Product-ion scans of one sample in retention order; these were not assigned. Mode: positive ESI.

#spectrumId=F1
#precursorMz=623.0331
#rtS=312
          m/z    norm. int.
===========================
      623.033           100
      540.006            89
      477.988            40
      558.017            32
      475.990            26
      393.969            23
      455.988            18
      413.971            15
      415.972            14
      331.953            13
      541.009            12
      351.961            10
      457.984             8
      621.385             7
END

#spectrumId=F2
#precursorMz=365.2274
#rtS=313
          m/z    norm. int.
===========================
      365.230           100
      363.215            45
      105.074            13
      107.083            12
      121.065            10
      161.134            10
      205.128            10
      277.215            10
      190.076             9
      143.077             9
      174.128             9
      137.096             8
      187.086             7
      234.110             7
END

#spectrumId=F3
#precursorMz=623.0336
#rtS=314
          m/z    norm. int.
===========================
      540.004           100
      623.030            87
      477.987            35
      558.014            28
      393.971            23
      413.973            20
      475.992            20
      455.986            18
      331.954            14
      415.972            12
      540.998            12
      351.960             8
      289.941             7
      411.979             5
END

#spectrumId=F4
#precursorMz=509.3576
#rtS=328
          m/z    norm. int.
===========================
      460.303           100
      385.271            53
      367.259            47
      335.235            43
      410.267            40
      428.277            34
      353.247            31
      461.306            31
      442.294            24
      191.142            17
      349.255            15
      429.282            13
      163.113            13
      386.276            12
END

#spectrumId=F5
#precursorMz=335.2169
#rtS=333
          m/z    norm. int.
===========================
      301.191           100
      149.060            84
      150.062            77
      105.031            34
      335.212            31
      273.193            29
      333.219            22
      302.197            12
      151.070            12
      274.185            10
      150.091            10
      124.079             9
      179.114             9
      105.010             9
END

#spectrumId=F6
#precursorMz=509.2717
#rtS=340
          m/z    norm. int.
===========================
      217.031           100
      199.020            58
      333.235            30
      315.234            11
      507.348            10
      218.035             9
      216.146             9
      181.009             8
      507.281             8
      199.120             7
      247.141             7
      109.104             7
      137.110             7
      198.962             6
END

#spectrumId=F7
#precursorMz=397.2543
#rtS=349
          m/z    norm. int.
===========================
      309.164           100
      223.130            46
      397.254            33
      121.062            27
      349.225            25
      296.287            24
      395.237            24
      379.248            19
      209.112            13
      379.219            11
      224.128             9
      307.230             9
      291.156             9
      347.218             8
END

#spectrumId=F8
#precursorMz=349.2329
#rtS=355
          m/z    norm. int.
===========================
      349.231           100
      347.218            10
       99.085             5
      188.125             5
      310.169             4
      119.083             4
      209.072             4
      229.083             4
      201.160             4
      134.095             4
      319.196             4
      161.101             3
      229.925             3
      184.139             3
END

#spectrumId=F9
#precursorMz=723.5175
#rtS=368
          m/z    norm. int.
===========================
      319.222           100
      321.239            34
      301.212            22
      320.223            21
      317.205            16
      427.279            12
      349.230             9
      302.217             9
      387.302             5
      280.222             5
      281.228             4
      388.285             4
      322.236             4
      389.288             4
END

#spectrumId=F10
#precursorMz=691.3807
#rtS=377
          m/z    norm. int.
===========================
      365.133           100
      349.233            51
      366.137            20
      350.233            11
      395.274             4
      243.096             4
      363.213             4
      395.243             3
END

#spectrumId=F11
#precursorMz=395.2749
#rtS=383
          m/z    norm. int.
===========================
      395.272           100
      133.107            10
      393.261             8
      298.257             7
      229.192             7
      123.040             7
      105.066             7
      137.031             6
      175.149             6
      199.162             6
      110.091             5
      219.178             5
      303.126             5
      215.117             5
END

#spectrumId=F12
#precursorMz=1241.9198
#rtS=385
          m/z    norm. int.
===========================
      429.296           100
      430.298            26
      447.305            24
      448.308             6
      431.300             5
END

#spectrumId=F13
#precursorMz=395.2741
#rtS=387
          m/z    norm. int.
===========================
      395.273           100
      393.257            29
      393.216            15
      393.310            12
      361.250            11
      365.282             9
      289.188             8
      393.158             7
      131.088             7
      161.130             7
      261.212             7
      375.256             7
      143.093             6
       95.054             6
END

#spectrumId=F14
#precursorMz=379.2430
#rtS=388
          m/z    norm. int.
===========================
      379.245           100
      161.129            13
      165.132            11
      347.202             8
      109.097             7
      377.277             7
      331.224             6
      237.140             6
      105.066             6
      336.195             6
      124.079             5
      215.151             5
      221.140             5
      187.090             5
END

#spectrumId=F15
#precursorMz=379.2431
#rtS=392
          m/z    norm. int.
===========================
      379.244           100
      377.232            13
      347.182             7
      295.155             7
      185.129             7
      377.269             7
       95.084             6
      133.104             6
      279.151             5
      347.221             5
      261.113             5
      121.065             4
      348.217             4
      268.082             4
END

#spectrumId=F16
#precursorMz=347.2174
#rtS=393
          m/z    norm. int.
===========================
      347.215           100
      241.113             9
      159.097             8
      301.246             7
      329.207             7
      125.097             7
      288.125             7
      150.098             6
      173.133             6
      187.032             6
      305.148             6
      137.057             6
      268.099             6
      246.069             6
END

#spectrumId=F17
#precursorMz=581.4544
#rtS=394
          m/z    norm. int.
===========================
      581.453           100
      549.431            41
      145.098            37
      185.135            37
      171.115            35
      173.132            31
      183.117            30
      187.144            29
      199.148            29
      159.117            28
      119.085            27
      157.100            26
      579.457            23
      168.077            22
END

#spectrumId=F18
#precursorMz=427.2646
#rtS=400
          m/z    norm. int.
===========================
      165.089           100
      209.117            72
      109.098            52
      133.085            47
      253.135            40
      133.102            37
      121.058            37
      295.144            37
      121.094            34
      281.130            33
      258.161            28
      213.122            28
       97.066            27
      107.084            27
END

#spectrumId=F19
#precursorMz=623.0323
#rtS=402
          m/z    norm. int.
===========================
      540.007           100
      623.031            81
      477.990            35
      558.011            29
      455.987            27
      393.971            17
      475.991            16
      331.950            13
      415.969            13
      151.070            11
      540.995            11
      478.994            10
      457.980             9
      351.957             9
END

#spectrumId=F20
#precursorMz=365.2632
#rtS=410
          m/z    norm. int.
===========================
      365.261           100
      363.246            22
      353.209             4
      227.099             3
      177.044             3
      207.088             3
      231.044             3
      321.212             3
      217.100             3
      249.162             3
      210.170             3
      154.959             3
      140.074             3
      284.122             3
END

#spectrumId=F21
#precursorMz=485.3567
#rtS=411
          m/z    norm. int.
===========================
      367.211           100
      335.186            43
      353.199            40
      283.168            31
      293.244            29
      385.224            25
      368.220            24
      349.194            23
      310.312            15
      175.035            14
      284.192            14
      173.134            13
      109.101            13
      354.189            12
END

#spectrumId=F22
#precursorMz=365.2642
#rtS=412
          m/z    norm. int.
===========================
      365.262           100
      363.251            27
      177.129             6
      184.080             5
      252.317             4
      229.070             4
      203.035             4
      351.187             4
      209.109             4
      150.126             4
      220.215             4
      277.139             4
END

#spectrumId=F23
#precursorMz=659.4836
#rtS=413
          m/z    norm. int.
===========================
      333.237           100
      261.144            79
      349.231            30
      334.239            19
      262.148            11
      331.222            11
      348.282             8
      350.237             6
      209.114             6
      332.229             4
      335.246             4
      347.220             4
      233.149             3
END

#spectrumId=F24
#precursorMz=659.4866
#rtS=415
          m/z    norm. int.
===========================
      333.238           100
      261.142            63
      349.233            55
      334.244            27
      331.220            18
      348.287            16
      350.234            14
      262.149             9
      221.112             8
      209.118             7
      332.227             6
      657.394             5
      175.107             5
      363.214             4
END

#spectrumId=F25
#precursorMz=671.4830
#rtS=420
          m/z    norm. int.
===========================
      363.248           100
      331.222            38
      364.251            24
      361.232            12
      332.224             7
      365.133             4
      365.258             4
      209.112             4
      362.237             3
END

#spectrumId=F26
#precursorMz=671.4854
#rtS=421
          m/z    norm. int.
===========================
      363.248           100
      364.253            22
      331.219            17
      361.234             7
      365.258             5
      365.134             5
      332.223             4
END

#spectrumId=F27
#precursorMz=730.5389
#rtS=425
          m/z    norm. int.
===========================
      331.222           100
      422.300            22
      332.225            16
      184.074            11
      421.234             9
      423.305             6
      422.235             6
END

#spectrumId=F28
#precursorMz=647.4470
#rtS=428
          m/z    norm. int.
===========================
      247.130           100
      331.219            59
      281.133            31
      332.223            24
      251.122            24
      248.134            22
      317.211            18
      645.455            17
      333.225            16
      335.221            15
      219.135            14
      647.455            13
      645.412            12
      165.088            11
END

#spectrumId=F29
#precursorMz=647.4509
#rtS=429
          m/z    norm. int.
===========================
      247.131           100
      281.135            74
      317.211            32
      251.121            29
      331.225            25
      337.107            25
      330.195            22
      353.227            19
      209.116            18
      365.262            18
      335.236            18
      332.228            17
      175.110            14
      645.505            14
END

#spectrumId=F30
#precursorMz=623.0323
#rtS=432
          m/z    norm. int.
===========================
      623.032           100
      540.005            91
      477.984            50
      558.014            38
      393.968            26
      475.991            21
      413.979            18
      455.982            16
      415.970            16
      281.134            15
      289.946            14
      457.978            14
      331.953            12
      541.009             9
END

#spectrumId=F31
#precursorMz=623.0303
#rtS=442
          m/z    norm. int.
===========================
      540.007           100
      623.029            88
      477.988            36
      558.012            30
      393.970            28
      455.986            26
      475.990            21
      351.959            20
      413.970            16
      415.967            13
      331.947            12
      541.009            12
      289.937             9
      349.970             8
END

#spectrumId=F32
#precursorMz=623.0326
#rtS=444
          m/z    norm. int.
===========================
      623.032           100
      540.006            93
      477.990            52
      558.018            45
      455.986            32
      393.971            31
      475.994            26
      541.006            19
      415.964            19
      331.950            18
      539.930            16
      413.974            14
      351.959            12
      287.950             9
END

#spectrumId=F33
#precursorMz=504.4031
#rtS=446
          m/z    norm. int.
===========================
      137.059           100
      116.069            37
      389.338            12
      390.343             5
      138.057             4
      151.077             3
END

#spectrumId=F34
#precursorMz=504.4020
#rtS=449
          m/z    norm. int.
===========================
      137.058           100
      116.069            39
      389.342            15
      225.106            13
      138.061             7
      211.095             6
      390.346             5
      502.358             5
      501.325             5
      151.078             4
      389.292             4
      501.370             4
END

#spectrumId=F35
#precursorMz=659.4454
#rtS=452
          m/z    norm. int.
===========================
      659.445           100
      657.435            75
      261.144            53
      247.127            44
      295.149            37
      209.112            33
      235.129            24
      349.236            23
      305.172            21
      333.208            21
      317.219            21
      656.450            20
      657.352            20
      251.116            19
END

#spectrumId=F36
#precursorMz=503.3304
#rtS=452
          m/z    norm. int.
===========================
      225.108           100
      503.329            56
      211.093            42
      301.173            21
      137.060            16
      165.090            12
      501.339             9
      302.178             9
      226.109             9
      109.099             8
      116.066             7
      247.124             6
      262.146             6
      131.085             5
END

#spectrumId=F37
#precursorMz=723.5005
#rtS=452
          m/z    norm. int.
===========================
      309.165           100
      209.114            42
      349.230            37
      223.133            37
      381.264            35
      295.150            34
      365.228            19
      265.138            18
      414.292            13
      310.166            12
      379.246            11
      723.491            11
      248.139            10
      721.473             9
END

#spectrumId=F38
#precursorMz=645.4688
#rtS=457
          m/z    norm. int.
===========================
      349.232           100
      645.470            94
      643.449            21
      350.236            18
      319.220            17
      367.241             6
      301.207             6
      642.439             6
      331.221             6
      320.230             4
      365.212             3
      351.223             3
END

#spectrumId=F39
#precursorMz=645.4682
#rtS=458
          m/z    norm. int.
===========================
      645.467           100
      349.233            98
      643.453            35
      367.245            21
      319.224            20
      350.229            19
      317.210             8
      301.213             8
      642.453             8
      347.209             7
      365.239             5
      607.357             5
      351.245             5
      346.201             4
END

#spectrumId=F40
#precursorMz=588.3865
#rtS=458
          m/z    norm. int.
===========================
      261.144           100
      262.142            64
      281.137            25
      175.108            25
      280.155            21
      206.111            21
      209.115            18
      297.128            16
      588.381            12
      263.146            10
      150.084             9
      489.350             8
      349.240             8
      179.106             7
END

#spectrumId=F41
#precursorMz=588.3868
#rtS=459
          m/z    norm. int.
===========================
      261.144           100
      262.143            42
      281.134            17
      175.108            15
      280.151            13
      349.228            12
      588.390            10
      150.052            10
      122.019             9
      275.158             9
      489.356             9
      297.125             7
      209.112             6
      263.148             6
END

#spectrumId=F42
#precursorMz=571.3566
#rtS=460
          m/z    norm. int.
===========================
      571.358           100
      569.388            12
      527.374             8
      279.121             8
      377.327             6
      142.084             5
      569.458             5
      569.310             4
      199.017             4
      186.081             3
      428.362             3
      263.125             3
      182.130             3
      131.084             3
END

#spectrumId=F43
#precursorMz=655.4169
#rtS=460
          m/z    norm. int.
===========================
      363.172           100
      377.192            53
      319.188            50
      331.225            40
      333.207            38
      320.192            23
      364.176            23
      261.143            23
      653.424            20
      365.169            19
      210.084            17
      293.236            16
      345.205            15
      653.484            15
END

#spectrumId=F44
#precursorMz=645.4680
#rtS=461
          m/z    norm. int.
===========================
      643.451           100
      367.241            84
      349.233            60
      347.223            39
      347.192            23
      317.210            22
      350.225            17
      351.197            16
      318.203            15
      368.245            14
      353.224            14
      348.229            13
      642.420            12
      320.282            12
END

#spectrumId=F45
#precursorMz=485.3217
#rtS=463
          m/z    norm. int.
===========================
      485.321           100
      483.348            15
      135.114             7
      482.397             6
      174.136             6
      193.087             5
      217.125             5
      212.239             5
      203.131             5
      143.082             4
      373.288             4
      151.104             4
      134.067             4
      191.064             4
END

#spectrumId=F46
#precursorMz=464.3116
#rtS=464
          m/z    norm. int.
===========================
      177.052           100
      464.317            70
      145.027            59
      177.089            17
      187.085            17
      149.065            10
      139.074            10
      178.041             9
      179.055             9
      259.237             9
      107.087             7
      186.049             7
      169.074             7
      175.143             7
END

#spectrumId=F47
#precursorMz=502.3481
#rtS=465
          m/z    norm. int.
===========================
      261.145           100
      175.108            16
      262.153            13
      275.161            12
      195.100            10
      331.224             8
      165.092             8
      485.426             7
      349.230             6
      233.155             6
      177.084             6
      150.042             5
      211.097             5
      151.064             5
END

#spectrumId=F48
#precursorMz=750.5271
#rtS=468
          m/z    norm. int.
===========================
      454.291           100
      732.515            81
      733.519            45
      750.529            44
      455.294            25
      734.524            17
      426.238            15
      184.071             7
      319.226             7
      301.208             7
      429.204             7
      454.198             6
      328.263             6
      456.297             6
END

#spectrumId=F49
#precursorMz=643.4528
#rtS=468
          m/z    norm. int.
===========================
      643.448           100
      349.232            78
      317.208            54
      641.440            29
      350.235            25
      318.212            23
      347.215            20
      319.213            20
      209.119            18
      333.240            18
      335.215            16
      640.428            16
      331.221            15
      353.218            13
END

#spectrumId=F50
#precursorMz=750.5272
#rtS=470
          m/z    norm. int.
===========================
      732.519           100
      454.290            82
      750.522            39
      455.296            36
      733.520            36
      331.222            15
      209.110            13
      426.234            12
      429.184            12
      748.487            11
      429.211            11
      426.193            10
      748.550             9
      408.231             9
END

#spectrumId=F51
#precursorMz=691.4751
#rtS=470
          m/z    norm. int.
===========================
      209.115           100
      277.144            76
      349.235            73
      691.474            70
      235.132            67
      689.473            62
      265.138            52
      295.149            31
      347.217            29
      210.121            25
      191.104            22
      331.215            20
      623.339            19
      365.231            19
END

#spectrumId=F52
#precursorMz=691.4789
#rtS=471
          m/z    norm. int.
===========================
      277.139           100
      209.114            89
      349.235            85
      235.130            79
      295.152            69
      689.456            50
      265.141            40
      347.218            39
      365.219            35
      333.243            26
      688.487            26
      331.222            22
      296.154            22
      623.368            21
END

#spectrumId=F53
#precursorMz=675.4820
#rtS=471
          m/z    norm. int.
===========================
      675.481           100
      673.464            29
      209.115            15
      232.131            12
      333.241             8
      367.244             8
      365.226             7
      349.237             5
      204.135             5
      261.152             5
      347.220             4
      221.118             4
      379.208             4
      334.234             4
END

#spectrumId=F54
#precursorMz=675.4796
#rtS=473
          m/z    norm. int.
===========================
      675.482           100
      673.461            25
      209.111            12
      367.242             9
      232.131             8
      365.230             7
      672.464             7
      333.237             7
      332.223             5
      204.104             5
      234.145             5
      349.235             5
      673.362             5
      331.222             5
END

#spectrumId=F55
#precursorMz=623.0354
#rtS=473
          m/z    norm. int.
===========================
      623.033           100
      540.006            90
      477.988            35
      475.991            29
      558.019            26
      393.969            23
      455.981            18
      539.941            16
      331.957            13
      413.976            13
      415.970             9
      333.947             8
      541.008             8
      292.927             8
END

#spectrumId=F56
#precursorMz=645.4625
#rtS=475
          m/z    norm. int.
===========================
      643.456           100
      349.231            51
      645.464            50
      317.206            42
      363.213            17
      365.228            13
      319.225            11
      318.217            11
      331.225            11
      335.216            10
      350.244             9
      642.474             9
      350.200             9
      373.265             8
END

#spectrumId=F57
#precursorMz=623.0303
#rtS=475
          m/z    norm. int.
===========================
      540.004           100
      623.031            87
      477.987            39
      558.014            28
      475.991            24
      393.968            21
      541.002            18
      455.994            17
      331.954            14
      415.973            12
      413.972            12
      289.939            11
      351.959            11
      373.961             8
END

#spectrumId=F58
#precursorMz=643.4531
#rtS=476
          m/z    norm. int.
===========================
      643.449           100
      349.234            63
      641.435            51
      317.208            24
      319.220            21
      363.210            18
      209.119            18
      350.228            14
      318.213            12
      640.421            10
      249.139            10
      317.168            10
      333.193            10
      332.224             9
END

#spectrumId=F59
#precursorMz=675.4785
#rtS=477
          m/z    norm. int.
===========================
      675.481           100
      673.474            52
      209.114            34
      367.240            25
      349.231            12
      387.248            11
      380.214            10
      265.137             9
      232.139             8
      365.231             8
      672.472             8
      473.274             7
      347.220             7
      672.431             7
END

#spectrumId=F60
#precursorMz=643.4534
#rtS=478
          m/z    norm. int.
===========================
      643.451           100
      317.209            83
      349.229            72
      641.436            71
      363.210            33
      319.221            29
      350.238            27
      333.199            25
      209.115            23
      641.378            18
      335.220            17
      347.214            15
      318.194            13
      235.127            12
END

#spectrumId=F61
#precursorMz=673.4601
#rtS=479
          m/z    norm. int.
===========================
      673.465           100
      209.114            82
      379.206            78
      671.445            57
      261.145            45
      301.175            32
      387.249            30
      473.291            29
      363.215            22
      380.211            22
      265.138            21
      333.229            20
      474.287            17
      349.240            16
END

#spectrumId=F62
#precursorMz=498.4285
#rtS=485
          m/z    norm. int.
===========================
      165.089           100
      166.094            10
      205.119             5
      177.086             4
      181.090             4
      104.105             3
END

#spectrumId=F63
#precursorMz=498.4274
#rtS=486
          m/z    norm. int.
===========================
      165.088           100
      496.393            12
      166.095            12
      149.098             8
      181.082             8
      205.121             8
      184.073             7
      167.100             5
      194.996             5
      218.109             5
      191.106             4
      496.343             4
      104.106             4
      478.335             4
END

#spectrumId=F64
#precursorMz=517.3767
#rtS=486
          m/z    norm. int.
===========================
      165.091           100
      457.358            89
      517.383            59
      225.103            44
      166.093            27
      458.364            26
      233.075            20
      226.113            10
      459.363             7
      429.376             7
      194.148             6
      233.043             6
      515.338             5
      514.380             5
END

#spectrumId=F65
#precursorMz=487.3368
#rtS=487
          m/z    norm. int.
===========================
      195.098           100
      221.041             9
      315.231             8
      196.105             8
      224.085             7
      485.324             6
      189.012             6
       95.083             5
      160.073             5
      485.359             5
      261.222             4
      344.152             4
      175.107             3
      294.218             3
END

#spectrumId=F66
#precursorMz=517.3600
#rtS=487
          m/z    norm. int.
===========================
      165.088           100
      225.109            45
      457.363            32
      166.096            21
      233.073            10
      205.119            10
      226.113            10
      458.352             7
      429.374             7
      163.088             5
      515.357             5
      515.312             5
      203.107             5
      193.124             5
END

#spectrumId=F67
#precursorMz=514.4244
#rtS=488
          m/z    norm. int.
===========================
      165.089           100
      225.109            26
      457.360            16
      166.094            11
      428.359             7
      429.361             7
      512.362             5
      205.080             4
      458.372             4
      177.088             3
END

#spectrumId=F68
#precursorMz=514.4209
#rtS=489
          m/z    norm. int.
===========================
      225.108           100
      165.090            89
      205.123             8
      166.091             8
      165.049             8
      457.363             6
      429.362             5
      137.090             4
      428.353             4
      315.221             4
      226.112             3
      173.132             3
END

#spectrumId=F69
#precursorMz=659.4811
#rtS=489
          m/z    norm. int.
===========================
      657.467           100
      659.484            92
      657.414            37
      365.225             9
      363.219             8
      209.114             7
      332.239             7
      656.460             7
      261.143             7
      333.236             7
      281.134             6
      333.212             6
      642.471             5
      643.423             5
END

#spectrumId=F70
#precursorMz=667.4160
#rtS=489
          m/z    norm. int.
===========================
      377.191           100
      333.203            80
      599.423            31
      378.194            26
      334.198            14
      600.436            13
      621.411             6
      664.484             5
      665.481             5
      293.227             4
      665.438             4
      293.246             4
      600.367             3
      377.091             3
END

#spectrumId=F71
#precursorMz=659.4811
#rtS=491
          m/z    norm. int.
===========================
      657.415           100
      659.483            52
      165.088            16
      615.370            13
      183.109            10
      555.315             9
      365.232             9
      616.371             9
      557.352             7
      209.112             5
      229.119             5
      349.230             4
      249.148             4
      381.239             4
END

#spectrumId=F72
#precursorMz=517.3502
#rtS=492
          m/z    norm. int.
===========================
      225.109           100
      165.087            15
      226.111            14
      517.354             6
      177.053             5
      166.091             4
      145.028             4
      315.228             3
END

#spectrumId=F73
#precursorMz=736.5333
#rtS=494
          m/z    norm. int.
===========================
      736.532           100
      413.257             5
      599.426             3
      733.513             2
      734.506             2
      301.139             2
      601.437             2
      414.262             2
      184.075             2
      482.313             2
      261.154             2
      349.231             1
      449.290             1
      223.145             1
END

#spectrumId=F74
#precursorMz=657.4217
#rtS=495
          m/z    norm. int.
===========================
      655.457           100
      655.411            55
      365.229            55
      363.250            51
      367.246            38
      317.205            28
      165.090            28
      331.223            25
      209.108            23
      555.305            23
      229.115            22
      319.222            22
      349.201            20
      366.223            19
END

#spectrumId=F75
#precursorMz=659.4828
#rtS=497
          m/z    norm. int.
===========================
      659.484           100
      657.461            28
      365.227            12
      332.220            12
      367.240            11
      363.239            10
      319.226             7
      368.247             7
      209.115             6
      381.263             6
      300.185             5
      656.443             5
      183.114             5
      657.277             4
END

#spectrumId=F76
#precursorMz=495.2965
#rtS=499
          m/z    norm. int.
===========================
      495.299           100
      165.087             9
      493.415             4
      492.389             4
      455.355             4
      259.145             4
      121.102             3
      493.343             3
      186.145             3
      297.103             3
      493.530             3
      140.120             3
      168.087             3
      252.869             3
END

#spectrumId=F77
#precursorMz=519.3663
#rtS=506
          m/z    norm. int.
===========================
      225.109           100
      226.114            20
      517.402             7
      517.376             6
      317.240             5
      137.055             4
      249.108             4
      159.114             3
      203.122             3
END

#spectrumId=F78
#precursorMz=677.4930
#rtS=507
          m/z    norm. int.
===========================
      265.141           100
      221.113           100
      235.131            92
      209.113            80
      295.149            74
      261.145            66
      675.496            56
      674.477            45
      365.232            34
      333.240            31
      677.495            29
      265.101            27
      263.161            23
      367.234            19
END

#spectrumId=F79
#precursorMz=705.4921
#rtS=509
          m/z    norm. int.
===========================
      265.138           100
      209.113            99
      261.144            79
      395.237            43
      519.365            40
      605.395            30
      179.104            25
      325.160            25
      295.150            24
      703.477            24
      333.234            22
      239.124            22
      396.241            22
      262.143            16
END

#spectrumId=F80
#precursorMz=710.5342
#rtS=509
          m/z    norm. int.
===========================
      337.248           100
      430.294            56
      355.260            51
      414.296            32
      339.267            32
      338.253            31
      431.301            26
      412.285            24
      319.243            19
      356.262            17
      201.161            15
      321.252            15
      159.116            15
      147.115            11
END

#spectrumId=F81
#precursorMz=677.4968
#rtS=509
          m/z    norm. int.
===========================
      209.114           100
      221.110            90
      261.144            89
      265.139            87
      235.128            73
      295.153            60
      365.224            56
      677.502            45
      675.487            39
      674.471            35
      248.137            31
      333.243            26
      239.121            21
      200.950            16
END

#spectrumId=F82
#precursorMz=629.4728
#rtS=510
          m/z    norm. int.
===========================
      349.233           100
      629.474            84
      627.461            42
      350.234            27
      331.222            21
      319.219            11
      335.218             9
      317.203             7
      627.380             7
      332.224             5
      333.235             5
      349.143             5
      351.227             5
      301.213             4
END

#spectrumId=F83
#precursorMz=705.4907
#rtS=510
          m/z    norm. int.
===========================
      265.142           100
      261.144            65
      209.114            59
      395.240            41
      325.161            39
      295.151            32
      605.400            27
      519.367            27
      266.144            20
      333.231            19
      322.160            19
      703.477            14
      262.148            14
      239.118            14
END

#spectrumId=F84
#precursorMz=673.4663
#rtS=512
          m/z    norm. int.
===========================
      671.452           100
      295.148            51
      261.143            44
      277.140            33
      209.112            21
      235.134            20
      265.143            16
      347.217            15
      221.114            15
      333.233            15
      239.124            14
      191.103            13
      177.089            13
      200.951            13
END

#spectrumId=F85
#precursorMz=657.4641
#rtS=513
          m/z    norm. int.
===========================
      657.467           100
      655.448            38
      347.221            15
      116.067            11
      177.090            11
      349.234            11
      209.113             9
      261.140             8
      654.468             8
      377.224             8
      365.230             8
      332.231             7
      229.094             7
      331.219             6
END

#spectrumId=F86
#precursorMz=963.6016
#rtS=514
          m/z    norm. int.
===========================
      963.609           100
      683.361            11
      226.952             6
      501.359             4
      683.290             4
      684.371             3
      685.385             3
      627.465             2
      491.357             2
      337.271             2
      683.207             2
      542.308             2
      756.526             2
      801.553             2
END

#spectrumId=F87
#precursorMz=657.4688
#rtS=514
          m/z    norm. int.
===========================
      657.471           100
      655.446            59
      209.118            15
      177.088            13
      349.235            10
      261.152            10
      365.232             8
      229.101             8
      116.072             8
      377.231             7
      347.215             7
      379.247             6
      367.240             5
      331.216             5
END

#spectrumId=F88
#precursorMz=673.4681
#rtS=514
          m/z    norm. int.
===========================
      671.482           100
      671.458           100
      209.116            71
      277.141            69
      261.148            49
      235.128            47
      333.233            37
      191.104            27
      225.106            26
      177.093            26
      347.222            22
      379.242            22
      379.212            22
      200.949            21
END

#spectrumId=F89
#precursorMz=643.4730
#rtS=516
          m/z    norm. int.
===========================
      643.482           100
      641.475            51
      333.241            27
      234.111            17
      319.226            15
      319.201            12
      612.406            12
      215.099            12
      249.147            10
      155.084             9
      152.106             9
      363.206             8
      220.099             8
      275.126             8
END

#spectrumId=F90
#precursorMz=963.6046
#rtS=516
          m/z    norm. int.
===========================
      963.602           100
      683.361            12
      501.344             9
      682.343             7
      683.321             5
      502.377             5
      757.527             5
      226.962             4
      960.663             4
      685.297             4
      201.064             4
      205.129             4
      501.292             4
      138.093             4
END

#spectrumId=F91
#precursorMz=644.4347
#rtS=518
          m/z    norm. int.
===========================
      644.431           100
      641.473            69
      642.481            50
      234.110            40
      333.240            31
      165.090            24
      612.390            20
      261.151            19
      235.114            19
      641.370            18
      249.151            18
      319.217            17
      363.209            15
      152.106            15
END

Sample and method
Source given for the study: animalia
MS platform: maXis
Preparation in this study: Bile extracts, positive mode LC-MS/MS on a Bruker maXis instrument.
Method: positive mode LC-MS/MS, maXis
Material: bile
Dataset: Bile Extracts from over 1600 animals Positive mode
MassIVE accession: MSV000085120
